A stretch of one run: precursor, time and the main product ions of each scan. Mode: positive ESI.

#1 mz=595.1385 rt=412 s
191.0023 27
207.0334 66
223.0649 100
224.0658 18
225.0435 86
226.0456 15
281.0520 31
297.0884 14
299.0627 49
300.0645 22
355.0739 37
356.0726 18
400.9814 14
489.0562 17

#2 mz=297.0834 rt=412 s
179.0016 16
190.9991 64
207.0327 20
209.0121 19
223.0297 21
225.0423 47
226.0473 17
248.9892 56
265.0219 55
266.9997 63
281.0537 100
282.0519 31
283.0334 90
284.0344 27

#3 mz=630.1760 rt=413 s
123.0420 100
147.0672 30
223.0635 61
225.0409 30
225.0646 33
255.1148 39
268.9761 36
285.0106 45
355.0842 70
357.0660 29
359.0267 36
400.9913 30
429.0953 44
489.0672 27

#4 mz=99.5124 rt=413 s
78.9990 56
88.0054 100
89.0011 18
97.0103 60
97.0264 14
98.0089 52

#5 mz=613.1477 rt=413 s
149.0473 41
191.0018 23
207.0316 40
209.0314 22
223.0671 65
225.0427 33
266.9979 50
281.0484 26
285.0084 22
299.0657 29
429.0905 100
430.0870 40
489.0608 35
490.0648 21

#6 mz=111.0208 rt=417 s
78.0009 7
78.9991 40
79.9970 14
82.9950 5
83.9963 20
87.0037 9
88.0046 95
89.0022 21
96.0118 8
97.0101 100
98.0022 19
100.0116 21
106.0147 17
109.0187 11

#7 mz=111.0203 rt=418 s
77.9985 10
78.9991 34
83.9973 13
87.0044 21
88.0040 100
89.0032 14
96.0094 19
97.0100 98
98.0025 20
98.9961 9
100.0137 14
106.0151 20
107.0125 7
109.0194 13

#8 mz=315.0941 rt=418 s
191.0026 48
192.9995 10
207.0329 89
209.0118 24
223.0657 93
224.0645 19
225.0444 100
226.0437 22
227.0208 14
281.0541 10
299.0612 54
300.0703 13
301.0584 10
313.1612 10

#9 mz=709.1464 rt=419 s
123.0470 9
192.0018 6
209.0299 8
223.0585 6
225.0469 8
256.1243 7
282.0579 5
329.1633 5
518.8077 5
705.3873 10
706.3818 9
707.3837 5
707.5068 7
709.1492 100

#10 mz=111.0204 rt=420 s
78.9992 64
79.9964 34
83.9966 49
87.0040 43
88.0042 94
89.0049 23
90.0019 17
93.0028 13
96.0131 9
97.0098 100
98.0026 44
100.0135 29
106.0152 45
109.0222 13

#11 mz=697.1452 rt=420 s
123.0438 7
165.0864 11
175.0383 6
179.1061 6
225.0679 7
225.1563 5
345.1461 7
346.9781 8
415.2001 7
435.1822 6
487.2828 6
695.3730 6
695.5693 6
697.1472 100

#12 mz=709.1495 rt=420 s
137.0595 24
177.0878 22
207.0352 21
225.0453 21
225.0682 21
299.0612 18
411.0916 16
705.3888 35
705.4744 24
706.3771 34
706.4537 17
707.3470 19
707.3937 20
709.1544 100

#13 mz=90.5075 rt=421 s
78.9997 18
82.9971 11
87.0062 40
88.0045 100
88.1040 10
89.0003 13

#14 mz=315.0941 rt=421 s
191.0014 32
192.0002 11
207.0349 58
208.0382 13
209.0127 22
223.0650 95
224.0653 20
225.0447 100
226.0439 17
227.0222 13
227.0407 8
281.0541 13
299.0596 26
313.1749 8

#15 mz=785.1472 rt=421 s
112.0535 9
155.0657 9
163.0732 10
193.0841 9
223.0959 9
235.0415 9
271.1543 10
363.1883 10
403.1975 9
491.0721 10
691.4922 10
782.4191 13
783.4224 10
785.1477 100

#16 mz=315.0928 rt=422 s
95.0506 5
191.0005 31
192.0048 9
207.0326 62
209.0191 14
223.0654 70
224.0638 9
225.0440 100
226.0445 11
227.0343 12
267.0018 8
281.0527 18
299.0639 18
313.1592 5

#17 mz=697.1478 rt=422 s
111.0805 13
113.0561 12
183.0694 13
193.0886 25
223.0698 13
253.0557 19
255.1360 16
267.0868 15
281.1325 13
343.1544 13
589.4000 12
695.1290 13
695.4236 15
697.1461 100

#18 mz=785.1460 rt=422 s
123.0430 24
131.0670 15
183.0658 10
189.0265 9
223.0870 11
315.2169 10
377.1301 10
389.1860 10
398.1080 10
411.1640 9
419.1916 11
477.2338 11
621.4227 10
785.1457 100

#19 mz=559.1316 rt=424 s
191.0015 1
207.0331 2
209.0303 2
223.0648 2
225.0470 2
227.0389 2
268.9942 1
299.0638 1
301.0597 1
355.0695 1
356.0739 1
357.0694 4
373.0998 2
559.1318 100

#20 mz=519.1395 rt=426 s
147.0662 31
149.0456 42
167.0562 18
248.9884 13
265.0214 15
281.0512 40
299.0626 100
300.0629 26
301.0615 12
326.9659 17
344.9776 18
359.0278 16
415.0395 31
416.0410 13

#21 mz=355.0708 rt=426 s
75.0451 5
91.0561 7
178.9658 6
240.9467 4
250.9676 18
267.0005 27
267.9968 6
268.9804 11
269.9815 5
285.0101 49
286.0121 14
287.0096 6
353.1684 5
355.0727 100

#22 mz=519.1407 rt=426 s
147.0655 23
149.0460 49
167.0540 21
281.0516 41
282.0511 14
283.0338 10
299.0625 100
300.0632 28
301.0605 13
326.9724 11
344.9756 10
359.0324 16
415.0404 31
416.0443 12

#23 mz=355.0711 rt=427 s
77.0061 13
91.0559 21
97.1032 13
109.1031 13
113.0770 22
250.9764 16
267.0041 47
268.9801 17
269.0015 14
285.0087 45
295.2812 17
313.2908 29
331.3085 23
355.0696 100

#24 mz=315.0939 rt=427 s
133.0148 10
191.0006 47
191.9986 7
207.0339 58
208.0372 19
209.0117 25
223.0644 78
224.0654 9
225.0439 100
226.0423 35
227.0339 19
281.0513 11
299.0652 26
313.1770 8

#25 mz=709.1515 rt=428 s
115.0767 7
123.0411 10
123.0836 7
161.0967 5
179.0681 7
191.9975 5
195.0989 5
223.0645 7
253.1105 9
349.2349 8
356.0712 6
373.0994 5
706.3484 6
709.1476 100

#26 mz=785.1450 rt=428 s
97.0654 24
123.0419 61
153.0550 14
195.1030 20
197.0744 19
226.0628 17
251.1337 17
261.2348 15
269.1366 22
312.1523 17
335.1555 15
388.1882 16
431.2239 15
785.1493 100

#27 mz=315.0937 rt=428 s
191.0025 37
192.0014 11
207.0323 56
208.0334 10
209.0129 29
223.0654 80
224.0643 22
225.0440 100
227.0395 12
265.0171 15
281.0499 14
299.0614 34
300.0597 11
313.1645 14

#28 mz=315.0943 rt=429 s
191.0013 30
192.0048 5
207.0337 94
208.0339 16
209.0115 12
223.0640 81
224.0676 14
225.0448 100
226.0419 10
227.0407 13
248.9840 9
281.0542 18
283.0323 6
299.0608 24

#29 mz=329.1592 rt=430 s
84.0513 14
97.0637 18
109.0996 26
115.0790 19
144.9924 12
163.0760 13
181.0884 15
183.0513 13
187.1520 12
206.1494 13
233.8616 12
255.1220 17
327.1132 12
329.1583 100

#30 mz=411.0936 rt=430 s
99.0484 5
123.0810 7
123.1185 9
125.1010 6
137.0560 7
199.1137 5
203.1103 6
253.1095 5
271.0981 6
284.0503 5
409.1859 9
409.2234 7
409.2583 7
411.0931 100

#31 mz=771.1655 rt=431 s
123.0419 13
137.0604 6
149.0436 7
207.0372 7
225.0414 8
298.0774 8
345.9768 6
409.9551 5
416.0418 7
419.9969 6
435.1501 5
491.0641 6
769.3979 7
771.1622 100

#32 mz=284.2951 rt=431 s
81.0692 14
85.0270 10
95.0857 20
101.0581 11
123.1161 10
124.9747 9
145.1033 9
178.9622 9
193.1591 10
203.1724 10
223.9780 9
260.9005 16
265.2271 11
284.2922 100

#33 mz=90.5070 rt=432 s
78.0014 9
78.9997 21
79.9998 15
82.9986 7
87.0038 32
88.0046 100
89.0025 32

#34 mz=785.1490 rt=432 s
115.0750 10
123.0400 12
179.0706 13
181.0905 9
184.9822 11
279.1189 7
295.1670 7
300.0658 7
309.1660 7
338.2087 8
581.0959 7
709.6476 7
783.4431 8
785.1493 100

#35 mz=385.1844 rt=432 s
133.0126 11
149.0468 19
164.9866 11
191.0007 54
207.0332 81
209.0124 35
223.0647 69
225.0437 100
227.0216 11
265.0228 12
266.9974 11
281.0500 18
299.0614 27
385.1831 12

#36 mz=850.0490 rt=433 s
210.9316 5
212.9192 5
216.0439 6
227.9262 9
245.9323 9
248.9177 7
276.8944 5
284.9472 5
535.2844 6
655.9731 5
675.9827 11
807.9987 100
809.0026 18
850.0408 15

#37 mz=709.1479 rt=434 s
101.0601 4
123.0814 5
181.0867 4
197.0728 4
226.0456 4
263.1649 3
271.1153 4
300.0668 3
372.1050 4
373.0983 4
417.2080 5
419.2430 4
707.3649 5
709.1489 100

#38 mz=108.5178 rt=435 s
78.0005 17
78.9953 25
81.0709 38
85.0048 10
87.0057 100
93.0572 17
98.0130 50
98.9461 18
99.9450 18
104.0140 10

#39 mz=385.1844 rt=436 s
133.0135 8
149.0442 10
167.0565 12
178.9669 8
191.0014 47
207.0332 72
209.0122 33
223.0649 52
225.0434 100
227.0239 14
248.9905 12
265.0168 8
281.0512 20
299.0599 31

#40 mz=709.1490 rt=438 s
95.0857 8
165.0542 6
168.9774 7
197.0812 9
271.1134 6
281.0964 6
298.0823 8
299.0576 6
300.0657 5
329.1546 8
375.1334 5
581.0251 6
705.5000 7
709.1505 100

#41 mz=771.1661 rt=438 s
83.0091 15
97.0676 17
123.0419 13
130.9947 9
179.0008 27
191.0685 10
209.0750 11
291.1360 11
308.2301 9
311.1482 13
343.1692 17
385.2028 9
769.5012 9
771.1635 100

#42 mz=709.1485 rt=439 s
123.0433 5
192.9931 6
195.0641 5
223.0696 6
227.0427 8
299.0678 11
300.0786 5
330.1619 6
333.1419 5
403.2070 5
425.2260 6
579.9954 6
705.5400 6
709.1491 100

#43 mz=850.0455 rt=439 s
111.0846 7
137.0583 8
172.0012 5
175.9897 6
179.0730 6
181.0838 7
228.9165 7
245.9390 14
563.9711 6
655.9763 8
807.9970 100
809.0053 16
825.9981 6
847.4507 6

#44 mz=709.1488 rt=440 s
97.0647 10
109.0636 6
123.0443 12
151.1483 5
163.0717 6
181.0838 6
184.9845 6
197.0807 10
237.1121 5
240.0888 6
335.1849 6
353.1575 6
706.4836 6
709.1482 100

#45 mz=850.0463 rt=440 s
97.0639 8
123.0397 10
123.0822 8
221.0726 6
227.9261 8
228.9139 9
245.9371 6
247.9308 8
248.9207 7
459.2235 8
675.9796 7
807.9996 100
809.0090 24
850.0424 7

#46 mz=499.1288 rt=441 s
99.0435 1
147.0627 1
165.0504 1
209.0312 3
221.1156 3
226.0404 2
237.0808 3
239.0807 3
431.0861 2
448.1146 1
496.2604 1
497.2447 1
497.2860 2
499.1286 100

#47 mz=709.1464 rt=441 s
109.0720 7
123.0421 14
137.0579 11
167.0550 11
195.0976 13
223.0582 7
258.0963 8
285.0103 11
341.1519 6
441.2475 6
518.3970 6
705.4788 6
707.4284 8
709.1456 100

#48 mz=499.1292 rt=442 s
123.0422 4
167.0551 2
223.0642 4
237.0793 3
239.0780 7
251.1266 2
253.1128 3
283.1180 2
300.0686 2
329.1778 2
361.0257 3
431.0748 4
497.2732 3
499.1302 100

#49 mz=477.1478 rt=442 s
163.0596 20
190.9997 19
207.0345 32
209.0120 19
223.0626 32
225.0435 49
237.0791 91
238.0810 28
281.0550 21
299.0648 44
341.0246 22
359.0302 100
360.0345 30
429.0913 28

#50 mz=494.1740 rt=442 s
147.0637 17
149.0455 17
191.0004 22
207.0340 58
207.0714 25
223.0638 27
225.0407 36
226.0436 19
237.0795 100
238.0787 39
299.0645 20
341.0173 21
359.0342 42
429.0904 45

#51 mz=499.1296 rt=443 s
97.0639 17
113.0592 20
121.0608 13
123.0874 13
123.1183 13
175.0735 14
217.1553 13
309.1714 13
361.0285 17
412.0980 25
431.0939 15
470.9886 13
497.2574 29
499.1290 100

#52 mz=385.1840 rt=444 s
97.0667 11
133.0148 11
137.0590 10
149.0446 21
191.0014 56
207.0326 81
209.0128 52
223.0653 52
225.0431 100
265.0170 10
281.0507 10
285.0099 10
299.0643 29
385.1895 16

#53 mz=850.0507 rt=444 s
123.0803 7
138.0670 6
197.0808 7
227.9258 11
245.9370 8
248.9252 7
299.9237 11
365.1649 7
407.1919 7
543.9634 7
563.9772 12
676.9803 7
807.9985 100
808.9905 19

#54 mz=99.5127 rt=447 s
78.9982 57
84.0896 14
87.9806 11
88.0040 100
88.0643 13
89.0016 43
97.0110 68
98.0060 18

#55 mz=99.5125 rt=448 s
79.0002 39
80.9957 10
83.9959 11
88.0040 100
89.0016 12
90.0021 9
93.0547 10
97.0133 34
97.0275 14
97.9817 11
98.0049 17

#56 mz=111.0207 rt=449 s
78.9995 27
79.9966 5
83.9970 10
87.0053 9
88.0043 100
89.0032 22
93.0018 6
97.0100 79
98.0059 29
100.0132 12
101.0112 7
106.0151 29

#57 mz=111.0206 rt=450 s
79.0001 31
79.9976 6
83.9972 15
88.0046 100
89.0020 18
91.0086 7
97.0099 87
98.0045 20
98.9979 11
100.0115 7
101.0099 6
106.0154 18

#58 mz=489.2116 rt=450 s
268.9806 10
328.9894 9
343.0069 11
358.0305 5
371.0368 7
383.1299 10
399.1673 5
457.1497 100
458.1493 32
459.1476 16
473.1822 9
486.1151 5
487.1186 7

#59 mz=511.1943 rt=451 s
107.0875 4
133.0672 2
194.9984 3
209.0752 3
217.0831 3
251.1250 2
264.1422 2
279.1204 2
307.1384 2
423.1922 3
471.3157 2
509.2341 4
509.2854 4
511.1928 100

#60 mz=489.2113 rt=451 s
268.9825 4
328.9936 7
343.0069 7
358.0315 7
371.0375 6
383.1304 7
399.1579 5
457.1482 100
458.1499 33
459.1475 15
473.1792 6
487.1131 4

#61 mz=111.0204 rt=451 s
78.9986 63
79.9977 12
83.9970 12
84.9461 5
87.0039 15
88.0043 100
89.0011 14
93.0013 11
97.0095 62
98.0061 17
98.9976 8
100.0154 7
106.0152 20
107.0141 4

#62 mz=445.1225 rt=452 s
97.0677 49
116.9913 51
123.0393 48
179.0723 55
181.0830 58
190.9990 78
225.0472 63
235.1380 70
311.1513 64
324.9984 88
341.0263 82
357.2471 63
359.0340 100
443.2381 69

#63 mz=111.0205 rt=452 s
78.9993 29
79.9979 5
83.9963 5
87.0033 5
88.0044 100
89.0021 15
93.9995 4
97.0093 80
98.0037 30
100.0128 16
101.0111 7
106.0143 28
107.0098 5

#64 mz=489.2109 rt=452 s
266.9995 5
283.0307 4
328.9959 6
343.0059 8
344.0092 5
371.0381 8
383.1275 7
457.1493 100
458.1492 35
459.1465 12
473.1840 4
474.1832 6
487.1113 9

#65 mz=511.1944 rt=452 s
97.1022 11
101.0680 22
111.0783 11
123.0449 12
124.0526 16
139.0801 14
165.0900 13
187.9984 11
207.1031 19
235.1273 24
241.1632 13
283.2585 15
293.1341 18
511.1915 100

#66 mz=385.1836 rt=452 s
133.0132 11
149.0456 19
191.0024 85
207.0334 100
209.0121 63
223.0642 61
225.0451 86
227.0253 14
248.9867 14
281.0545 29
283.0280 12
297.0869 15
299.0627 28
385.1835 13

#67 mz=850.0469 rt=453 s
97.0650 7
167.9426 13
183.9536 8
227.9313 9
237.1105 9
245.9356 10
281.0993 9
513.2769 7
635.9681 8
655.9802 7
675.9904 10
807.9982 100
809.0202 15
850.0543 10

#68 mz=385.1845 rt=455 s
133.0133 12
149.0455 17
167.0568 12
191.0010 48
207.0332 98
209.0134 30
223.0643 47
225.0427 100
227.0223 8
248.9881 13
281.0501 12
283.0307 10
299.0620 14
385.1830 9

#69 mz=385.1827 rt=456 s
123.0424 9
151.0265 15
191.0024 67
207.0336 52
209.0117 24
223.0647 57
225.0435 100
226.0438 9
227.0215 10
255.1172 13
266.9988 13
281.0515 14
299.0627 18
385.1878 11

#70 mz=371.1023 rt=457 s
91.0584 11
123.0416 18
149.0471 11
178.9667 10
250.9701 10
267.0012 30
268.9768 11
281.0493 11
285.0082 61
299.0656 10
355.0689 100
356.0736 25
357.0678 10
369.1888 19

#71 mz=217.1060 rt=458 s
91.0561 7
97.1037 7
101.0473 7
115.0560 6
116.9728 8
133.9289 20
155.9768 10
169.9538 5
177.0919 6
181.9862 7
217.1072 100

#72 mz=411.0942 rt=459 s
97.0692 12
123.0433 19
123.0826 12
143.0950 13
153.0535 9
179.1002 10
193.0872 9
195.1008 11
209.0794 9
237.1168 9
281.1747 10
409.2003 18
409.2662 10
411.0970 100

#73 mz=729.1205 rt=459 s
123.0420 56
147.0671 79
149.0453 100
167.0557 37
239.0928 64
297.1662 36
311.1470 49
326.9643 37
460.9525 49
534.9734 71
535.9691 63
549.0233 57
623.0515 81
711.1043 36

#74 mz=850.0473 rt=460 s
151.0738 9
164.9584 11
165.0520 7
175.9867 8
182.9734 7
299.9269 9
323.1506 8
523.3008 7
563.9704 8
675.9793 18
807.9976 100
808.9989 11
847.1860 15
850.0498 24

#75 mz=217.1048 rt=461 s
97.0668 8
121.0417 6
132.9621 6
133.9301 13
136.1219 8
153.9435 5
154.9623 4
171.9911 4
173.0964 4
182.0783 5
187.9799 5
199.1020 5
207.0296 4
217.1060 100

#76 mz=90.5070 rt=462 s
78.9985 23
79.0178 17
79.9966 12
83.9977 16
87.0054 27
88.0043 100
88.0506 5
89.0017 19

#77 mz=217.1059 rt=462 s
107.0855 16
123.0761 16
133.0770 11
133.9313 14
135.8943 9
137.1380 7
137.9223 12
143.0138 16
171.9840 9
185.0126 11
188.9619 11
201.1021 11
213.0493 16
217.1055 100

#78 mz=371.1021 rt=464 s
91.0582 23
178.9657 8
250.9675 23
265.0200 8
267.0001 52
268.9804 21
281.0527 10
285.0105 85
286.0119 12
287.0085 10
299.0634 14
355.0708 100
356.0703 31
357.0703 19

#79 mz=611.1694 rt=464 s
207.0327 33
223.0648 54
225.0438 36
267.0006 38
281.0518 20
285.0107 32
299.0631 23
355.0713 100
356.0718 30
357.0693 18
371.1019 58
372.1040 23
373.0976 15
429.0907 16

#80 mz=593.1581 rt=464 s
147.0658 13
149.0451 15
221.0849 19
239.0967 14
250.9666 12
266.9995 25
268.9794 12
281.0520 15
285.0113 22
299.0628 27
326.9689 9
355.0713 100
356.0724 34
357.0697 17

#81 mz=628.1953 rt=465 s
207.0325 48
223.0647 71
225.0440 53
266.9997 36
281.0522 29
285.0106 30
297.0822 22
299.0629 45
355.0714 83
356.0710 30
357.0687 19
371.1028 100
372.1032 38
373.0996 21

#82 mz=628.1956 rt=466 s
191.0019 26
207.0333 70
223.0651 49
225.0433 70
248.9899 19
267.0010 28
281.0512 47
285.0122 39
297.0819 21
299.0625 38
355.0707 100
356.0728 22
371.1029 90
372.1012 43

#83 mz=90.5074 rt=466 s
79.0002 51
81.9375 8
83.9986 22
84.9447 18
87.0030 18
88.0044 100

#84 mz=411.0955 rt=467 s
99.0427 8
123.0446 8
130.0663 6
138.0682 5
138.1277 4
187.0951 5
193.0824 5
197.0800 8
221.1550 6
237.1131 10
409.1838 7
409.2253 7
409.2450 9
411.0969 100

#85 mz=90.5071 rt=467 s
77.9988 7
78.9984 41
87.0056 10
88.0035 100
89.0024 11

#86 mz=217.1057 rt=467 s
105.0641 9
115.9622 11
133.9317 8
134.9626 10
135.9167 9
151.9406 11
181.0865 9
217.1047 100

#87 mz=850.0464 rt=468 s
123.1192 9
193.0826 8
197.0751 6
228.9114 9
232.9258 7
243.9447 8
271.1231 6
299.2595 9
317.9384 7
523.9560 7
675.9828 18
808.0013 100
808.9857 15
850.0474 19

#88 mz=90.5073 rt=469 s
77.9974 11
79.4987 8
87.5057 8
88.0048 100
89.0006 10

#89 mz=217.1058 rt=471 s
107.0573 11
116.0701 10
119.9583 11
125.0573 7
133.9278 8
139.1174 12
153.0911 13
162.9865 7
173.0132 9
177.9879 7
194.8680 7
198.0997 13
215.0889 8
217.1058 100

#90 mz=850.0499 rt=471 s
123.0433 12
123.0795 13
137.0575 14
175.9879 10
193.0850 10
212.9197 12
227.9259 20
243.9413 9
245.9319 10
247.9361 8
675.9844 9
807.9982 100
809.0028 32
850.0499 21

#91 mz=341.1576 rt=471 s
95.0844 18
97.0995 18
101.0618 23
123.0803 19
125.0206 19
135.0821 20
138.0677 29
144.9688 18
183.0567 19
197.0869 19
209.0788 57
221.1512 22
339.1418 49
341.1527 100

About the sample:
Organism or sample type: Eggerthella lenta
Acquired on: maXis
Preparation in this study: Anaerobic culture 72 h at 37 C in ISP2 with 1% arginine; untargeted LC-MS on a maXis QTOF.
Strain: A2
Time: 72 h
Medium: ISP2 with 1% arginine
Setting: anaerobic, 37 C
Method: maXis
Title: UCSF E lenta cultures of 30 isolates
Keywords: culture
Accession: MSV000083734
